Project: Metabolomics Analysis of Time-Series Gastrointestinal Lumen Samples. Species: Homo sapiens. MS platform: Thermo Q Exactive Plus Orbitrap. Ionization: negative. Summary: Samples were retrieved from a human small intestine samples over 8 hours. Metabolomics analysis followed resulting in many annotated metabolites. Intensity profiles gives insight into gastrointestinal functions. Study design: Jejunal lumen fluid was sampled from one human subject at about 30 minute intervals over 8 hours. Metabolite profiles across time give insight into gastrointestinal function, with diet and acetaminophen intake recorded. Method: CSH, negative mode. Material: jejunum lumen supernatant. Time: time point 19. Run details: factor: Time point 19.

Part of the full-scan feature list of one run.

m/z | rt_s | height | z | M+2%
131.0698 | 759 | 1.8e5 | - | -
383.1736 | 759 | 1.4e5 | - | -
326.9176 | 759 | 5.7e4 | - | -
173.1169 | 759 | 3.4e5 | - | -
270.9418 | 759 | 2.6e5 | - | -
286.0353 | 759 | 1.9e5 | - | -
198.0466 | 759 | 1.5e5 | - | -
257.0510 | 759 | 1.4e5 | - | -
419.2385 | 759 | 6.0e4 | - | -
402.9370 | 759 | 5.9e4 | - | -
245.9827 | 760 | 1.4e5 | - | -
468.9682 | 760 | 1.1e5 | - | -
450.3137 | 760 | 7.0e4 | - | -
324.0182 | 760 | 1.1e5 | - | -
433.3166 | 760 | 7.4e4 | - | -
226.0896 | 761 | 4.9e5 | - | -
211.2259 | 761 | 2.2e5 | - | -
183.0317 | 761 | 2.0e5 | - | -
252.9463 | 761 | 1.4e5 | - | -
146.0233 | 761 | 7.2e4 | - | -
215.0035 | 761 | 3.7e5 | - | -
269.0876 | 761 | 3.6e5 | - | -
145.0855 | 761 | 3.4e5 | - | -
312.0126 | 761 | 3.4e5 | - | -
134.0456 | 761 | 3.2e5 | - | -
136.9896 | 761 | 2.8e5 | - | -
220.0191 | 761 | 2.7e5 | - | -
416.9525 | 761 | 2.5e5 | - | -
273.9780 | 761 | 2.5e5 | - | -
334.9495 | 761 | 2.4e5 | - | -
266.9623 | 761 | 2.2e5 | - | -
198.9743 | 761 | 2.0e5 | - | -
240.1051 | 761 | 2.0e5 | - | -
297.9969 | 761 | 1.9e5 | - | -
305.9862 | 761 | 1.4e5 | - | -
168.0288 | 761 | 1.3e5 | - | -
187.1326 | 761 | 1.2e5 | - | -
370.0327 | 761 | 1.2e5 | - | -
226.0533 | 761 | 1.2e5 | - | -
189.1121 | 761 | 6.5e4 | - | -
191.9823 | 761 | 5.9e4 | - | -
272.0952 | 762 | 4.2e5 | - | -
171.0261 | 762 | 3.6e5 | - | -
348.9650 | 762 | 3.5e5 | - | -
494.9685 | 762 | 3.4e5 | - | -
430.9678 | 762 | 3.1e5 | - | -
369.9961 | 762 | 2.2e5 | - | -
266.0459 | 762 | 1.6e5 | - | -
341.1265 | 762 | 1.5e5 | - | -
302.0876 | 762 | 1.4e5 | - | -
132.9663 | 762 | 1.2e5 | - | -
262.9755 | 762 | 4.1e5 | - | -
485.0227 | 762 | 3.9e5 | - | -
294.9860 | 762 | 3.8e5 | - | -
389.0048 | 762 | 3.5e5 | - | -
154.9947 | 762 | 3.5e5 | - | -
202.9862 | 762 | 3.4e5 | - | -
366.9923 | 762 | 2.6e5 | - | -
218.0054 | 762 | 2.2e5 | - | -
258.0793 | 762 | 2.1e5 | - | -
284.9895 | 762 | 1.7e5 | - | -
564.9873 | 762 | 1.4e5 | - | -
335.0329 | 762 | 8.0e4 | - | -
194.9874 | 762 | 4.9e5 | - | -
176.9589 | 762 | 3.9e5 | - | -
526.9861 | 762 | 3.4e5 | - | -
646.9894 | 762 | 3.2e5 | - | -
482.9823 | 762 | 3.1e5 | - | -
117.2570 | 762 | 3.0e5 | - | -
428.0683 | 762 | 2.9e5 | - | -
125.0416 | 762 | 2.8e5 | - | -
185.0416 | 762 | 1.3e5 | - | -
480.9852 | 763 | 4.9e5 | - | -
497.0007 | 763 | 4.8e5 | - | -
492.9893 | 763 | 4.5e5 | - | -
410.9863 | 763 | 4.0e5 | - | -
560.9765 | 763 | 2.1e5 | - | -
248.9961 | 763 | 1.5e5 | - | -
478.9733 | 763 | 1.3e5 | - | -
318.9732 | 763 | 1.1e5 | - | -
227.0402 | 763 | 7.5e4 | - | -
181.0081 | 763 | 3.5e5 | - | -
347.0101 | 763 | 2.8e5 | - | -
429.0133 | 763 | 2.4e5 | - | -
240.9774 | 763 | 2.3e5 | - | -
391.2725 | 763 | 1.0e5 | - | -
396.9703 | 763 | 9.1e4 | - | -
344.1344 | 764 | 4.8e5 | - | -
262.0202 | 764 | 3.0e5 | - | -
300.1256 | 764 | 1.9e5 | - | -
551.0086 | 764 | 8.7e4 | - | -
186.0383 | 765 | 1.9e5 | - | -
114.9347 | 765 | 3.5e5 | - | -
264.0158 | 765 | 1.7e5 | - | -
116.9329 | 766 | 2.0e5 | - | -
143.9899 | 766 | 1.9e5 | - | -
328.9834 | 766 | 1.4e5 | - | -
123.9005 | 766 | 1.4e5 | - | -
159.9849 | 766 | 1.1e5 | - | -
266.0114 | 767 | 1.3e5 | - | -
411.0227 | 767 | 9.8e4 | - | -
157.9693 | 767 | 2.4e5 | - | -
243.9524 | 767 | 1.3e5 | - | -
144.0263 | 767 | 1.0e5 | - | -
114.9347 | 768 | 2.4e5 | - | -
198.8959 | 768 | 1.9e5 | - | -
116.9270 | 769 | 4.9e5 | - | -
137.0260 | 770 | 1.4e5 | - | -
139.0056 | 770 | 1.6e5 | - | -
286.9729 | 770 | 9.1e4 | - | -
220.9910 | 771 | 1.4e5 | - | -
274.8783 | 771 | 9.5e4 | - | -
215.0809 | 771 | 9.4e4 | - | -
212.0474 | 773 | 1.1e5 | - | -
114.9347 | 774 | 1.5e5 | - | -
142.9774 | 775 | 2.0e5 | - | -
212.0485 | 776 | 1.2e5 | - | -
213.0181 | 776 | 1.2e5 | - | -
114.9347 | 777 | 1.8e5 | - | -
212.0125 | 778 | 2.7e5 | - | -
